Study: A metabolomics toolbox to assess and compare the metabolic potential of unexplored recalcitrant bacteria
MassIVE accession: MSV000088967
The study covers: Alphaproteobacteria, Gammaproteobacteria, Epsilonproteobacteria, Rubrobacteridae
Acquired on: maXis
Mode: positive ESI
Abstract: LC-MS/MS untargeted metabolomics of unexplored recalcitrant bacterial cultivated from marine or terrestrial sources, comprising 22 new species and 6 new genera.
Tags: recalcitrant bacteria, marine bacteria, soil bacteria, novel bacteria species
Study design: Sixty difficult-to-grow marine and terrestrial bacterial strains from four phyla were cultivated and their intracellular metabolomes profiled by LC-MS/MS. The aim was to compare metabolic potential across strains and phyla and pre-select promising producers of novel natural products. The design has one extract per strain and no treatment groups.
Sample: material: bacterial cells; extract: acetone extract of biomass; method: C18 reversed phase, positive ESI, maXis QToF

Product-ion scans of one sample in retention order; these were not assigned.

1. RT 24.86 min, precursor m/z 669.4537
#ProductMz	I(rel)
307.2624	1
309.2786	2
669.4535	100

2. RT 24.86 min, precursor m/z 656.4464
#ProductMz	I(rel)
655.4338	7
655.9396	6
656.4453	100

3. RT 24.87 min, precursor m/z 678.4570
#ProductMz	I(rel)
70.0645	7
115.0863	5
647.4390	10
647.9412	5
678.4578	100

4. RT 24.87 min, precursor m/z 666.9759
#ProductMz	I(rel)
81.0694	14
307.2631	75
308.2650	13
309.2780	84
310.2820	15
665.4510	100

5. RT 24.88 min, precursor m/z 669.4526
#ProductMz	I(rel)
307.2618	1
309.2787	2
669.4531	100

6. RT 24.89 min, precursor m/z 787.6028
#ProductMz	I(rel)
669.4528	4
669.9531	4
718.4623	10
719.4640	5
731.6268	4
787.6038	100

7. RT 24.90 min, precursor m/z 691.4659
#ProductMz	I(rel)
309.2759	3
656.4456	5
656.9474	3
657.4445	3
691.4658	100

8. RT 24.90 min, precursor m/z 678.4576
#ProductMz	I(rel)
70.0647	7
115.0864	6
647.4395	8
647.9405	8
678.4576	100

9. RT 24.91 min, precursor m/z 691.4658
#ProductMz	I(rel)
309.2792	2
656.4440	2
656.9465	2
691.4663	100

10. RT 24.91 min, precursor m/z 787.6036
#ProductMz	I(rel)
166.9747	3
718.4626	7
719.4658	4
731.6264	3
787.6037	100

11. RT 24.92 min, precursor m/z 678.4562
#ProductMz	I(rel)
70.0648	6
115.0861	5
647.4411	7
678.4579	100

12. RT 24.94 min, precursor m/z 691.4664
#ProductMz	I(rel)
70.0646	1
307.2633	1
309.2782	2
691.4659	100

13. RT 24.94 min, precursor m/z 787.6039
#ProductMz	I(rel)
166.9747	3
718.4634	10
719.4631	5
731.6274	4
787.6024	100

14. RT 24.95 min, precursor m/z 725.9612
#ProductMz	I(rel)
137.0680	21
613.5140	8
691.4659	100
691.9669	81
692.4686	42
692.9705	13
723.9951	7

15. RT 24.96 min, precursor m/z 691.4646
#ProductMz	I(rel)
307.2630	2
308.2660	1
309.2785	2
310.2814	1
691.4651	100

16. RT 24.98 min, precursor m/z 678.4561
#ProductMz	I(rel)
70.0649	4
115.0864	4
678.4567	100

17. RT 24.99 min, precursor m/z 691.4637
#ProductMz	I(rel)
307.2624	2
309.2772	2
310.2805	1
691.4646	100

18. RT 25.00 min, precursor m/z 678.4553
#ProductMz	I(rel)
70.0651	3
115.0857	3
405.3467	2
678.4567	100

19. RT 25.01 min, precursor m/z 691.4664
#ProductMz	I(rel)
307.2631	2
309.2783	2
310.2816	1
691.4653	100

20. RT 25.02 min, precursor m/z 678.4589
#ProductMz	I(rel)
70.0649	4
115.0868	5
678.4569	100

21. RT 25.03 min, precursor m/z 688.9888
#ProductMz	I(rel)
307.2626	56
309.2777	70
310.2820	17
687.4625	100

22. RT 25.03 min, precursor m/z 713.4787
#ProductMz	I(rel)
678.4592	5
678.9585	5
713.4798	100

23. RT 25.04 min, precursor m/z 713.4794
#ProductMz	I(rel)
309.2787	3
678.9565	4
713.4789	100

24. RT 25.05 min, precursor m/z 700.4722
#ProductMz	I(rel)
226.9503	5
669.4530	8
669.9597	4
700.4721	100

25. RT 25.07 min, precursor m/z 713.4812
#ProductMz	I(rel)
307.2632	1
309.2786	2
713.4813	100

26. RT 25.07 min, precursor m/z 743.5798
#ProductMz	I(rel)
137.0692	9
166.9752	6
265.9630	7
713.4802	16
713.9830	7
741.6120	25
743.5789	100

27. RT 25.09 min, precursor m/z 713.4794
#ProductMz	I(rel)
265.9629	1
307.2636	2
309.2791	2
310.2831	1
713.4802	100

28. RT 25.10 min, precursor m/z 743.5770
#ProductMz	I(rel)
137.0691	8
166.9748	5
226.9516	5
265.9631	7
713.4810	34
713.9814	15
741.6100	26
743.5776	100

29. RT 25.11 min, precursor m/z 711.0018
#ProductMz	I(rel)
81.0700	15
129.9872	13
265.9645	14
307.2631	60
308.2669	17
309.2793	100
310.2819	21
709.4761	59
711.0009	16

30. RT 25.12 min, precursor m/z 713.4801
#ProductMz	I(rel)
265.9619	1
307.2626	2
308.2664	1
309.2789	3
310.2807	1
713.4799	100
